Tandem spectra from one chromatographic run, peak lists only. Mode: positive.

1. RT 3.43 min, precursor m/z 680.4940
73.0293:91 87.0476:44 89.0620:38 103.0359:100 133.0897:36 146.0900:29 177.1140:52 191.0947:40 225.0363:42 244.0456:33 341.0109:46 429.0958:57 430.1099:32 460.2108:37 467.8393:60 477.8446:52 496.8140:31 501.0486:41 506.8030:57 529.7894:43 530.8313:36 540.4932:79 541.9065:31 589.3502:33 600.7706:30 649.0903:33 663.3342:65 675.7947:56

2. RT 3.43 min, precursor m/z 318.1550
140.9256:24 161.0513:19 161.9189:68 171.0763:23 185.0758:23 187.9119:36 188.9112:54 190.9109:30 190.9201:32 191.0905:27 201.9120:24 204.9432:26 207.9169:21 213.0501:20 233.9020:100 236.8362:31 246.9932:31 248.9323:53 249.9273:27 251.9205:27 258.9368:42 260.8976:29 275.9229:25 278.9464:27 279.0954:21 280.9787:20 284.1765:20 293.1371:42

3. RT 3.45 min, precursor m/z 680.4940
87.0462:30 89.0590:98 103.0342:26 103.0433:44 103.0723:23 133.0864:100 147.0632:23 175.1033:31 177.1105:76 189.0798:30 223.0608:20 365.0962:31 366.3258:20 368.1977:18 429.0857:23 436.9342:30 445.8386:22 446.9431:21 468.0833:17 474.8060:20 477.0261:18 512.0424:22 514.2532:21 515.9133:20 535.7726:71 543.2252:40 592.3250:44 659.0623:40

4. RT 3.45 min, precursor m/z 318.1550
83.0488:24 99.0869:31 126.9987:29 135.8711:100 153.1302:41 161.9239:54 164.8787:31 189.9080:27 194.8822:22 195.0972:20 229.9016:26 230.9676:28 233.0413:20 233.8942:45 233.9160:20 236.9147:35 238.8786:26 239.8744:22 248.9807:32 258.9442:33 262.9291:37 273.1656:24 275.1240:21 279.0896:75 279.9646:37 281.0408:28 281.0586:55 284.1761:25

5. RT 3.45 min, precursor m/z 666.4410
73.0695:4 87.0433:55 87.1017:5 88.0541:5 89.0602:76 90.0597:5 103.0407:100 103.0808:6 104.0402:6 119.0754:5 121.0842:5 131.0739:14 133.0876:41 134.0905:4 147.0683:11 175.0948:14 177.1123:20 191.0903:6 235.1211:6 251.1449:6 459.2784:4 460.9282:5 533.6267:5 649.3319:5 649.3632:28 650.3604:11 651.3497:12 659.7360:9

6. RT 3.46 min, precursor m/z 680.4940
87.0428:39 89.0597:46 97.0695:15 103.0401:100 103.0771:14 121.0840:23 133.0805:10 133.0914:19 147.0629:16 151.0506:10 163.0980:17 177.1109:25 205.0683:9 230.9194:21 251.1488:11 319.0812:9 341.0243:20 355.0247:11 355.0800:9 370.2497:22 407.7562:10 429.0914:21 482.8940:10 520.9078:13 537.2572:11 560.4772:9 577.8205:12 619.4422:11

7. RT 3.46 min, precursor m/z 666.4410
87.0444:70 89.0613:93 103.0401:37 133.0844:100 147.0649:19 153.0482:14 177.1149:23 179.1202:13 207.1231:14 264.0562:34 279.1429:14 371.2137:34 384.2231:22 385.2581:13 400.9982:20 410.9424:24 446.7620:14 461.0088:14 475.3021:18 485.7675:15 486.9282:13 496.2343:15 497.9286:15 504.0664:17 514.3074:22 534.4012:33 554.3275:15 641.6227:22

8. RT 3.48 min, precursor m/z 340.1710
89.0655:34 97.9649:75 145.0139:23 175.0318:24 180.8677:25 185.9222:28 204.8771:29 208.0783:35 213.8636:46 217.9507:27 218.8805:26 224.9451:23 226.1030:31 230.1247:42 243.1628:31 247.1326:25 253.0389:26 253.8860:23 257.0498:53 257.1241:34 280.9855:34 294.2023:31 301.0625:100 321.2131:38 322.1687:28 322.2812:24 325.1483:42 326.1084:22

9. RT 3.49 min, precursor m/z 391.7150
89.0572:40 133.0898:26 147.0667:22 193.0059:25 219.0480:18 223.9151:20 231.0425:19 231.9629:34 235.9589:19 264.0189:22 270.0361:17 271.0634:27 287.9422:51 289.0138:36 300.7110:98 304.1134:23 309.1530:20 309.8960:26 311.1610:20 313.1602:34 313.2007:29 315.9196:23 319.8569:22 332.9134:34 339.0152:40 350.8688:34 364.2014:100 369.9796:17

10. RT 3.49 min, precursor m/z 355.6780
73.0333:10 73.0461:8 100.9700:5 114.0655:9 133.0822:5 160.9911:10 164.8729:8 165.8630:6 177.1196:12 182.8831:8 183.0647:13 240.0768:7 252.9720:5 253.1530:6 254.8657:21 255.8646:8 255.8821:6 258.9454:7 267.9994:5 270.9507:8 271.0276:14 272.8796:10 272.9216:5 276.9675:6 289.0397:100 290.0376:7 295.8885:11 317.0325:11

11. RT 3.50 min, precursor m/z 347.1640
115.0342:29 131.8793:100 137.9613:25 174.0226:30 182.9279:48 203.8348:31 212.0526:51 225.0920:23 227.0253:29 227.0777:27 228.9543:26 241.0680:32 257.0954:25 262.9267:23 265.8685:27 269.0854:25 269.1253:45 284.9770:31 287.0873:28 288.0275:37 288.9674:50 301.0564:73 304.2097:31 306.1079:31 307.0736:43 329.1662:41 331.1228:24 335.7245:25

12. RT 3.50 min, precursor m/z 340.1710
96.0828:26 105.0339:10 132.9647:14 133.0900:14 137.1306:23 164.0229:13 168.8649:14 186.9109:9 208.9230:9 215.8682:18 253.0858:9 254.9374:10 257.1340:9 257.8792:14 259.8737:9 261.0490:18 273.0623:11 280.9744:18 283.0491:15 295.1396:9 298.0708:12 299.1545:10 299.8872:58 301.0599:100 301.0855:13 302.0828:29 305.9991:18 308.2210:20

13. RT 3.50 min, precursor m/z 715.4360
89.0591:62 91.0657:37 135.9904:43 143.0323:66 157.0865:46 177.1065:69 194.1384:76 202.0205:48 311.2943:40 360.6667:57 408.0111:70 418.5065:38 435.7424:44 450.1129:38 460.8904:47 473.8871:53 498.3043:46 498.4341:57 514.7852:75 514.8429:97 518.9299:75 526.0245:83 538.9563:100 560.8553:43 598.6251:73 604.2355:40 624.7506:42 625.8185:81

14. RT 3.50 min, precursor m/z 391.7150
117.0239:69 124.0811:29 145.0577:47 154.9869:30 159.0323:30 202.1029:39 228.0928:43 244.8617:28 259.0804:79 272.9837:59 276.8771:72 285.0581:29 285.9182:39 287.9465:33 288.6844:44 305.0711:30 309.1466:30 313.1609:30 323.1807:33 329.0190:29 332.9277:35 338.9131:31 347.0497:100 353.1395:41 354.2593:88 367.2170:30 376.1848:54 390.1639:36

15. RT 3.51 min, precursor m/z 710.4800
87.0458:93 89.0550:60 89.0628:24 103.0411:100 133.0853:86 134.0890:27 147.0603:22 147.0709:27 177.1107:56 204.0732:51 376.4188:25 439.0444:24 470.8043:23 485.3319:29 495.2640:30 511.7205:27 511.9797:26 514.0036:27 532.6393:35 534.0290:50 546.0063:28 546.8151:28 548.9297:23 571.1952:58 582.9335:30 593.8499:72 643.5836:47 693.3868:37

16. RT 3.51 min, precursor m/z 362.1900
87.0461:36 89.1147:42 103.0398:82 107.0581:45 204.9136:46 211.9348:33 214.9319:38 229.9106:39 245.1531:35 257.9397:38 264.9379:49 267.1923:41 271.0348:68 274.9839:48 276.9672:38 280.9210:97 281.9249:40 284.1076:38 292.0370:43 293.0473:48 304.9010:40 320.0273:37 320.1176:42 325.1673:60 328.9484:100 329.9532:46 340.8917:34 347.2980:93

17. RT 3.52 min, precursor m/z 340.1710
111.1162:21 167.0600:22 168.0202:22 181.9259:20 191.0866:19 211.9771:19 213.8620:24 224.9885:30 225.8986:24 242.9445:18 243.0362:21 253.0232:27 254.9214:18 258.1693:25 262.8659:37 281.8656:24 281.8913:19 282.8911:21 283.0229:27 291.1894:21 297.2556:23 298.0367:32 298.1573:28 300.1008:23 301.0584:100 301.0844:22 302.0654:31 321.0699:20

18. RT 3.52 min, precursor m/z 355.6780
58.0413:10 73.0307:18 89.0602:82 133.0877:83 160.9826:8 164.8672:27 177.1118:18 195.1239:25 202.9706:8 214.8401:8 221.1419:10 230.0662:7 239.1443:15 240.1552:10 251.1935:15 277.9447:6 283.1758:100 283.2008:7 284.1732:7 284.1858:9 289.0353:33 297.1600:28 313.9168:8 315.0681:7 321.0945:7 321.9672:6 337.1855:7 340.2388:15

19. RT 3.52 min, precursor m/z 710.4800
69.0352:37 103.0379:100 188.0778:25 203.0671:30 222.1418:26 273.0313:26 289.0582:54 294.9692:31 314.1455:25 384.3790:28 420.1433:49 424.9384:32 459.0671:26 460.4114:26 470.4186:44 520.4664:34 526.3268:27 540.8701:80 552.8795:51 566.0034:54 567.3025:49 571.5477:24 599.9694:24 603.9234:40 619.9915:34 651.0209:29 663.1268:27 693.1891:29

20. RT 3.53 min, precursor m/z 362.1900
89.0666:33 111.0684:29 117.0687:22 176.9465:38 212.1457:23 216.1296:21 235.1066:25 241.9449:23 246.9932:32 257.0672:23 276.9270:58 279.0331:24 279.1189:31 280.0195:31 280.9609:31 282.9982:31 284.9107:24 292.9933:29 295.1100:27 297.1097:29 317.0484:100 323.0130:27 323.1795:34 324.9896:35 326.9754:25 343.2549:22 343.9946:27 358.9434:23

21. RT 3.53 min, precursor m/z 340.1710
123.1189:24 159.0639:29 196.9867:17 200.0680:22 213.8483:17 215.0285:19 215.8768:18 224.8997:27 236.8695:18 240.9145:18 245.9673:20 252.9802:20 256.9341:17 257.1372:56 259.8628:16 260.9488:20 266.9954:22 280.9787:33 282.9511:29 288.9670:22 297.1333:36 298.1685:100 299.9797:24 301.0585:28 301.0772:55 303.0820:36 320.2039:31 321.7281:17

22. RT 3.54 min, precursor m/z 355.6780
73.0316:100 89.0545:59 100.9560:28 133.0882:21 137.9658:20 148.1142:26 160.9862:18 164.8716:27 165.8743:47 215.0904:40 217.9444:19 243.0271:18 247.0073:16 250.1134:21 252.1845:24 254.8581:27 254.8700:78 255.8669:50 256.9681:20 271.0188:21 283.1861:30 289.0420:18 295.9070:21 297.6990:22 298.9378:38 311.1683:24 312.9911:31 339.2290:16

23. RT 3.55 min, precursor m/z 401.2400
87.0466:28 88.9832:8 89.0577:65 103.0378:15 124.0788:11 133.0867:20 177.1075:12 177.1180:19 185.2079:10 185.8527:9 221.1353:9 233.8731:9 246.1513:9 266.9020:10 283.2620:100 284.2612:13 284.2741:12 285.2675:16 318.8564:9 318.9289:15 319.9619:23 328.9526:20 341.0575:16 343.0167:9 344.9955:12 361.0932:12 364.3998:11 368.2762:9

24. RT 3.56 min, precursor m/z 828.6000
87.0425:51 89.0614:100 90.0632:10 90.0741:4 117.0896:8 133.0869:79 134.0836:6 154.1210:4 177.1137:18 221.1339:4 413.2349:4 529.3076:4 529.4771:4 529.5514:4 539.1476:3 559.8400:3 567.9866:5 573.3352:4 606.7499:9 674.9893:7 704.7672:4 709.9338:5 710.8964:5 737.5714:3 782.0338:4 811.4676:20 811.4983:17 812.4862:25

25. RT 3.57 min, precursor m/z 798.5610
59.0518:11 87.0449:51 89.0615:79 90.0654:6 103.0404:100 104.0443:10 131.0722:16 133.0881:91 147.0652:8 175.0880:8 175.0971:8 177.1145:31 191.0906:11 207.1213:6 209.1445:11 219.1190:14 235.1178:13 267.1827:6 494.0436:7 577.4618:6 585.9363:6 599.9366:8 679.4228:6 720.0298:8 776.1958:8 781.4354:12 782.4340:11 796.5094:12

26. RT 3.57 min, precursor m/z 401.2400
87.0410:17 89.0612:20 103.0421:9 133.0879:21 140.0672:12 145.0218:8 159.9674:12 185.0398:16 189.0262:15 195.1211:8 234.0652:8 244.9538:9 253.8330:8 262.9771:7 263.0887:9 264.9413:10 283.2636:100 299.9607:18 303.1989:10 303.3685:9 305.9224:8 313.2592:7 319.1503:14 319.2033:11 327.9676:9 355.0715:7 361.0476:11 361.9805:11

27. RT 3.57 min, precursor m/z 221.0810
56.9415:2 95.9747:3 96.9615:3 96.9738:2 97.9695:100 97.9980:3 98.0269:2 100.9334:5 113.9646:10 137.9886:4 141.9588:37 142.9061:2 165.0073:3 183.0241:4 221.0836:4

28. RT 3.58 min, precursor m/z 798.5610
87.0451:54 89.0607:79 103.0368:51 115.0797:20 124.0802:21 133.0851:100 207.1265:18 444.2879:16 529.0660:38 532.0543:18 537.3282:18 544.8015:20 547.8654:14 579.6749:16 581.9352:14 582.5997:19 587.0695:30 591.7622:22 600.6832:17 608.5616:25 650.0243:18 655.0714:20 666.9099:23 679.4038:16 734.4927:16 781.4598:19 789.4587:22 795.4850:24

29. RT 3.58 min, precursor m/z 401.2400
73.0305:11 103.0470:7 133.0885:10 238.8965:8 247.9558:7 270.8130:11 277.0843:7 283.2606:100 289.8948:8 298.9485:13 313.1992:9 314.8941:10 315.9414:7 318.7054:9 318.8527:10 318.9114:12 318.9537:12 320.8983:10 322.1632:7 327.2087:12 332.3323:8 334.1945:14 341.1919:9 349.9481:10 357.0942:8 361.0558:12 368.2354:7 382.7284:10

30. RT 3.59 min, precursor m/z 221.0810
56.9423:2 93.0724:2 95.9750:5 96.9627:6 96.9727:2 97.9692:100 98.9706:3 100.9320:3 113.9630:11 125.0995:2 128.9515:2 135.0414:2 137.9652:4 137.9836:2 141.9595:31 142.9078:3 183.9333:2

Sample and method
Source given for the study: Lecanicillium psalliotae
Instrument: Xevo TQ MS
Sample: strain: H35
Data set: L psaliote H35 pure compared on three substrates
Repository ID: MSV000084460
